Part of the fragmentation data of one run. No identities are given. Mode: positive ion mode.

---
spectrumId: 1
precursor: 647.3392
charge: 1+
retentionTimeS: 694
peaks:
- [58.925, 0.01]
- [103.027, 0.01]
- [145.053, 0.01]
- [145.184, 0.01]
- [223.873, 0.01]
- [245.788, 0.01]
- [317.055, 0.01]
- [321.237, 0.01]
- [335.217, 0.01]
- [391.204, 0.01]
- [500.246, 0.01]
- [527.393, 0.04]
- [647.339, 1.00]

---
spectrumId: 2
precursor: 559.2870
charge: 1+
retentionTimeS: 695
peaks:
- [142.937, 0.01]
- [439.338, 0.03]
- [479.328, 0.01]
- [559.287, 1.00]

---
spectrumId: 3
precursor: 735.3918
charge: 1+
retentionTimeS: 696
peaks:
- [105.911, 0.01]
- [129.972, 0.01]
- [130.112, 0.01]
- [180.099, 0.01]
- [191.180, 0.02]
- [232.782, 0.01]
- [283.261, 0.01]
- [327.832, 0.01]
- [384.415, 0.01]
- [520.602, 0.01]
- [615.437, 0.03]
- [735.390, 1.00]

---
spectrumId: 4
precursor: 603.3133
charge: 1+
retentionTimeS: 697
peaks:
- [483.362, 0.04]
- [523.354, 0.01]
- [531.921, 0.01]
- [603.314, 1.00]

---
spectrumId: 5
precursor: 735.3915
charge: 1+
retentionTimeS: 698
peaks:
- [115.000, 0.01]
- [193.239, 0.01]
- [615.442, 0.03]
- [616.442, 0.02]
- [735.390, 1.00]

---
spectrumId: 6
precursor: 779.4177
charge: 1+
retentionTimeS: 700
peaks:
- [131.998, 0.02]
- [134.085, 0.01]
- [139.846, 0.01]
- [165.853, 0.01]
- [182.841, 0.01]
- [202.143, 0.01]
- [215.971, 0.01]
- [221.154, 0.01]
- [230.149, 0.01]
- [285.085, 0.01]
- [345.222, 0.01]
- [362.441, 0.01]
- [403.908, 0.01]
- [456.160, 0.01]
- [494.532, 0.01]
- [555.509, 0.01]
- [560.058, 0.01]
- [659.462, 0.02]
- [660.471, 0.02]
- [692.734, 0.01]
- [779.416, 1.00]

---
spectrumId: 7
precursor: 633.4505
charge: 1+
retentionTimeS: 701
peaks:
- [61.062, 0.01]
- [65.938, 0.01]
- [66.060, 0.01]
- [93.967, 0.01]
- [101.125, 0.01]
- [102.964, 0.01]
- [108.844, 0.01]
- [108.970, 0.01]
- [298.050, 0.01]
- [307.225, 0.01]
- [321.240, 0.01]
- [323.185, 0.01]
- [437.866, 0.01]
- [480.827, 0.01]
- [481.272, 0.01]
- [482.763, 0.01]
- [566.827, 0.01]
- [633.453, 1.00]

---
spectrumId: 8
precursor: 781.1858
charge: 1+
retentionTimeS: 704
peaks:
- [71.905, 0.06]
- [102.064, 0.05]
- [107.920, 0.07]
- [115.151, 0.06]
- [157.900, 0.06]
- [164.972, 0.07]
- [191.778, 0.07]
- [197.945, 0.07]
- [338.852, 0.06]
- [364.997, 0.08]
- [498.486, 0.07]
- [589.466, 0.07]
- [781.187, 1.00]

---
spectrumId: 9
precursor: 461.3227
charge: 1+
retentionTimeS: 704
peaks:
- [51.984, 0.39]
- [59.069, 0.40]
- [83.085, 0.46]
- [90.019, 0.47]
- [92.062, 0.48]
- [95.085, 0.43]
- [113.943, 0.42]
- [119.085, 1.00]
- [127.125, 0.41]
- [135.079, 0.77]
- [141.856, 0.45]
- [216.000, 0.43]
- [263.948, 0.53]
- [298.850, 0.50]
- [363.090, 0.42]
- [369.105, 0.56]
- [452.195, 0.50]

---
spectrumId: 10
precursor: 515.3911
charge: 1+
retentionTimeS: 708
peaks:
- [455.347, 0.03]
- [515.387, 1.00]

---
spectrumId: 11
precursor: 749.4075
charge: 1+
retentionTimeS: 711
peaks:
- [57.972, 0.01]
- [90.980, 0.01]
- [105.940, 0.02]
- [117.894, 0.01]
- [121.936, 0.01]
- [141.153, 0.01]
- [162.164, 0.01]
- [226.900, 0.01]
- [251.168, 0.01]
- [308.999, 0.02]
- [327.718, 0.01]
- [385.178, 0.04]
- [386.183, 0.04]
- [387.176, 0.03]
- [414.890, 0.02]
- [453.812, 0.01]
- [481.869, 0.01]
- [484.835, 0.02]
- [526.342, 0.01]
- [629.456, 0.03]
- [647.588, 0.01]
- [682.327, 0.01]
- [745.976, 0.02]
- [749.405, 1.00]

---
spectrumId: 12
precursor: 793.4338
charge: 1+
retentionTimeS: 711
peaks:
- [63.917, 0.62]
- [74.023, 0.58]
- [137.165, 0.68]
- [191.178, 0.59]
- [192.182, 0.61]
- [264.897, 1.00]
- [280.060, 0.60]
- [314.183, 0.66]
- [359.321, 0.62]
- [401.181, 0.66]
- [492.034, 0.66]
- [497.311, 0.93]
- [640.461, 0.70]
- [698.694, 0.62]

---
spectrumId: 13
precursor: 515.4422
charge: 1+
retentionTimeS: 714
peaks:
- [55.060, 0.05]
- [56.905, 0.05]
- [56.937, 0.05]
- [71.090, 0.04]
- [89.883, 0.05]
- [94.024, 0.06]
- [103.902, 0.05]
- [110.899, 0.05]
- [111.993, 0.05]
- [119.030, 0.05]
- [200.141, 0.06]
- [234.760, 0.05]
- [260.761, 0.05]
- [316.319, 0.05]
- [348.890, 0.05]
- [399.192, 0.11]
- [455.348, 1.00]
- [476.346, 0.05]

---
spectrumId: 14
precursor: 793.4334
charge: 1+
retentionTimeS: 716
peaks:
- [53.020, 0.02]
- [135.087, 0.03]
- [145.980, 0.03]
- [153.996, 0.02]
- [155.140, 0.02]
- [174.208, 0.02]
- [179.057, 0.03]
- [185.021, 0.03]
- [237.133, 0.02]
- [286.222, 0.03]
- [290.742, 0.02]
- [305.971, 0.03]
- [419.663, 0.03]
- [496.698, 0.03]
- [505.958, 0.02]
- [540.668, 0.03]
- [711.789, 0.03]
- [793.425, 1.00]

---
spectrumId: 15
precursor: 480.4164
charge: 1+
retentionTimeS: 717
peaks:
- [54.892, 0.03]
- [59.041, 0.03]
- [71.086, 0.04]
- [98.984, 1.00]
- [100.111, 0.03]
- [109.100, 0.03]
- [116.994, 0.12]
- [133.086, 0.07]
- [228.886, 0.03]
- [239.150, 0.06]
- [248.751, 0.03]
- [316.198, 0.03]
- [330.953, 0.03]
- [340.268, 0.03]
- [397.048, 0.03]
- [402.836, 0.04]
- [417.035, 0.03]
- [443.352, 0.03]

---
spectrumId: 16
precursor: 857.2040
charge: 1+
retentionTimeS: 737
peaks:
- [53.069, 0.02]
- [54.051, 0.02]
- [55.059, 0.02]
- [65.943, 0.03]
- [86.876, 0.02]
- [92.007, 0.02]
- [122.122, 0.02]
- [146.936, 0.02]
- [152.023, 0.04]
- [255.746, 0.02]
- [261.180, 0.02]
- [285.836, 0.03]
- [436.107, 0.03]
- [468.520, 0.03]
- [483.587, 0.03]
- [718.301, 0.02]
- [857.203, 1.00]

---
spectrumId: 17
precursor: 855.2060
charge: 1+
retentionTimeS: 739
peaks:
- [70.961, 0.06]
- [91.121, 0.06]
- [110.044, 0.06]
- [202.808, 0.07]
- [202.827, 0.07]
- [205.853, 0.07]
- [238.221, 0.06]
- [263.861, 0.07]
- [348.357, 0.08]
- [370.148, 0.07]
- [374.964, 0.06]
- [529.483, 0.07]
- [684.960, 0.07]
- [855.203, 1.00]

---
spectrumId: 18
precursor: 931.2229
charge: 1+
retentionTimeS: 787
peaks:
- [52.990, 0.03]
- [81.882, 0.03]
- [108.899, 0.03]
- [121.077, 0.03]
- [121.144, 0.03]
- [194.822, 0.03]
- [263.315, 0.05]
- [263.730, 0.03]
- [306.081, 0.03]
- [326.161, 0.03]
- [341.171, 0.03]
- [438.315, 0.03]
- [490.382, 0.03]
- [557.163, 0.04]
- [765.904, 0.03]
- [790.669, 0.03]
- [864.277, 0.03]
- [872.906, 0.04]
- [901.760, 0.03]
- [931.221, 1.00]

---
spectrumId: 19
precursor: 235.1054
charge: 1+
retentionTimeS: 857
peaks:
- [105.033, 0.01]
- [109.101, 0.01]
- [111.053, 0.19]
- [119.084, 0.01]
- [121.100, 0.01]
- [131.974, 0.02]
- [147.080, 0.01]
- [147.116, 0.01]
- [149.131, 0.01]
- [151.038, 0.49]
- [154.989, 0.01]
- [157.101, 0.01]
- [159.116, 0.03]
- [161.096, 0.01]
- [161.132, 0.01]
- [173.132, 0.01]
- [175.075, 0.01]
- [175.111, 0.03]
- [175.148, 0.01]
- [179.106, 0.01]
- [189.091, 0.01]
- [189.127, 0.01]
- [189.163, 0.02]
- [193.085, 0.01]
- [193.122, 0.02]
- [199.148, 0.02]
- [203.070, 0.01]
- [207.081, 0.01]
- [207.101, 0.01]
- [211.927, 0.03]
- [217.086, 0.02]
- [217.122, 0.01]
- [217.158, 0.04]
- [217.194, 0.01]
- [226.892, 0.03]
- [235.106, 1.00]

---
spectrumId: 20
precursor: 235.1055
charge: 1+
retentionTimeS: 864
peaks:
- [50.012, 0.01]
- [86.096, 0.01]
- [111.053, 0.18]
- [119.085, 0.01]
- [131.974, 0.02]
- [133.101, 0.01]
- [135.117, 0.01]
- [147.081, 0.01]
- [147.117, 0.01]
- [149.132, 0.01]
- [151.038, 0.50]
- [151.075, 0.01]
- [157.102, 0.01]
- [159.116, 0.04]
- [161.096, 0.01]
- [175.074, 0.01]
- [175.111, 0.03]
- [175.148, 0.01]
- [177.127, 0.01]
- [179.106, 0.01]
- [179.144, 0.01]
- [189.091, 0.02]
- [189.127, 0.01]
- [189.164, 0.01]
- [193.123, 0.02]
- [199.148, 0.02]
- [207.052, 0.01]
- [207.081, 0.01]
- [207.101, 0.01]
- [207.136, 0.01]
- [211.927, 0.02]
- [217.086, 0.01]
- [217.123, 0.03]
- [217.158, 0.06]
- [226.895, 0.01]
- [235.106, 1.00]

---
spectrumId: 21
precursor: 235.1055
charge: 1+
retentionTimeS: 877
peaks:
- [95.085, 0.01]
- [105.033, 0.01]
- [107.084, 0.01]
- [111.053, 0.19]
- [121.101, 0.01]
- [131.085, 0.01]
- [131.974, 0.01]
- [133.101, 0.01]
- [135.116, 0.01]
- [147.116, 0.02]
- [149.132, 0.01]
- [151.038, 0.50]
- [151.074, 0.01]
- [157.100, 0.02]
- [159.116, 0.03]
- [161.059, 0.01]
- [161.096, 0.01]
- [161.132, 0.01]
- [175.111, 0.02]
- [175.148, 0.02]
- [177.092, 0.01]
- [177.126, 0.01]
- [179.106, 0.01]
- [189.090, 0.01]
- [189.128, 0.01]
- [189.164, 0.03]
- [193.085, 0.01]
- [193.121, 0.02]
- [199.148, 0.03]
- [207.053, 0.01]
- [211.928, 0.01]
- [217.085, 0.01]
- [217.122, 0.02]
- [217.158, 0.05]
- [217.195, 0.01]
- [235.106, 1.00]

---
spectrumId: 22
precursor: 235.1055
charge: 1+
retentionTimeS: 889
peaks:
- [95.085, 0.01]
- [107.085, 0.01]
- [111.053, 0.16]
- [121.101, 0.01]
- [131.973, 0.01]
- [133.101, 0.01]
- [147.116, 0.02]
- [151.039, 0.46]
- [152.848, 0.01]
- [157.101, 0.01]
- [159.117, 0.03]
- [161.096, 0.02]
- [161.132, 0.01]
- [164.917, 0.01]
- [175.075, 0.01]
- [175.111, 0.02]
- [175.148, 0.02]
- [177.091, 0.01]
- [177.127, 0.01]
- [179.106, 0.01]
- [186.967, 0.01]
- [189.090, 0.01]
- [189.127, 0.01]
- [189.164, 0.03]
- [193.085, 0.01]
- [193.122, 0.01]
- [199.148, 0.02]
- [203.070, 0.01]
- [207.100, 0.01]
- [207.137, 0.01]
- [211.928, 0.01]
- [217.085, 0.02]
- [217.101, 0.01]
- [217.120, 0.03]
- [217.158, 0.05]
- [235.106, 1.00]

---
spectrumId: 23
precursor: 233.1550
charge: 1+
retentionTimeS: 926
peaks:
- [52.920, 0.03]
- [59.045, 0.04]
- [79.013, 0.04]
- [85.076, 0.03]
- [100.088, 0.03]
- [105.070, 0.04]
- [149.061, 0.04]
- [159.081, 0.08]
- [159.117, 0.08]
- [161.097, 0.04]
- [163.075, 0.06]
- [163.112, 0.06]
- [169.902, 0.03]
- [171.117, 0.04]
- [173.059, 0.04]
- [173.096, 0.10]
- [173.133, 0.10]
- [175.076, 0.05]
- [175.112, 0.06]
- [187.075, 0.07]
- [187.112, 0.07]
- [187.148, 0.05]
- [191.070, 0.07]
- [191.107, 0.07]
- [191.144, 0.07]
- [205.051, 0.05]
- [205.067, 0.05]
- [205.086, 0.07]
- [205.122, 0.04]
- [215.071, 0.10]
- [215.107, 0.12]
- [215.144, 0.12]
- [215.180, 0.07]
- [233.152, 1.00]

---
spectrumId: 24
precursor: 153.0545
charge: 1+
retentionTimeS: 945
peaks:
- [56.903, 0.01]
- [79.054, 0.02]
- [83.049, 0.02]
- [93.070, 0.03]
- [95.049, 0.03]
- [97.064, 0.04]
- [99.069, 0.01]
- [107.048, 0.05]
- [107.085, 0.08]
- [109.065, 0.06]
- [109.101, 0.01]
- [111.044, 0.16]
- [111.080, 0.08]
- [121.028, 0.02]
- [124.949, 0.02]
- [125.059, 0.29]
- [125.096, 0.06]
- [133.943, 0.02]
- [135.043, 0.09]
- [135.080, 0.08]
- [135.116, 0.01]
- [135.145, 0.01]
- [148.022, 0.01]
- [153.056, 1.00]

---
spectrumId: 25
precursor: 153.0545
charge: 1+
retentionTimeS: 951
peaks:
- [69.905, 0.01]
- [76.102, 0.01]
- [81.070, 0.02]
- [93.070, 0.04]
- [97.065, 0.04]
- [107.049, 0.06]
- [107.085, 0.09]
- [109.064, 0.05]
- [109.101, 0.02]
- [111.044, 0.17]
- [111.080, 0.07]
- [125.023, 0.01]
- [125.059, 0.27]
- [125.096, 0.07]
- [135.044, 0.10]
- [135.080, 0.08]
- [140.170, 0.01]
- [153.056, 1.00]

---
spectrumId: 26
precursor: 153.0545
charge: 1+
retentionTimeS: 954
peaks:
- [53.930, 0.01]
- [67.012, 0.01]
- [79.054, 0.03]
- [93.070, 0.03]
- [97.028, 0.01]
- [97.065, 0.03]
- [107.049, 0.06]
- [107.085, 0.08]
- [109.065, 0.04]
- [109.101, 0.02]
- [111.044, 0.18]
- [111.080, 0.05]
- [121.028, 0.03]
- [125.023, 0.02]
- [125.059, 0.29]
- [125.095, 0.05]
- [135.044, 0.12]
- [135.080, 0.09]
- [135.117, 0.03]
- [138.014, 0.01]
- [138.161, 0.01]
- [139.836, 0.01]
- [153.056, 1.00]

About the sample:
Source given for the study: environmental samples
Instrument: LTQ Orbitrap Elite
Study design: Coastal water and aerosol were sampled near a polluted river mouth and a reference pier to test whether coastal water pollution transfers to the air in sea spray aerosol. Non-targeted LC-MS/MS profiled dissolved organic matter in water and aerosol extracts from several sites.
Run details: method: LC-MS/MS positive mode, LTQ Orbitrap Elite; material: aerosol; latitude and longitude as deposited: 32.54 N, 117.12 W; site: Border Field; setting: coastal air
Study: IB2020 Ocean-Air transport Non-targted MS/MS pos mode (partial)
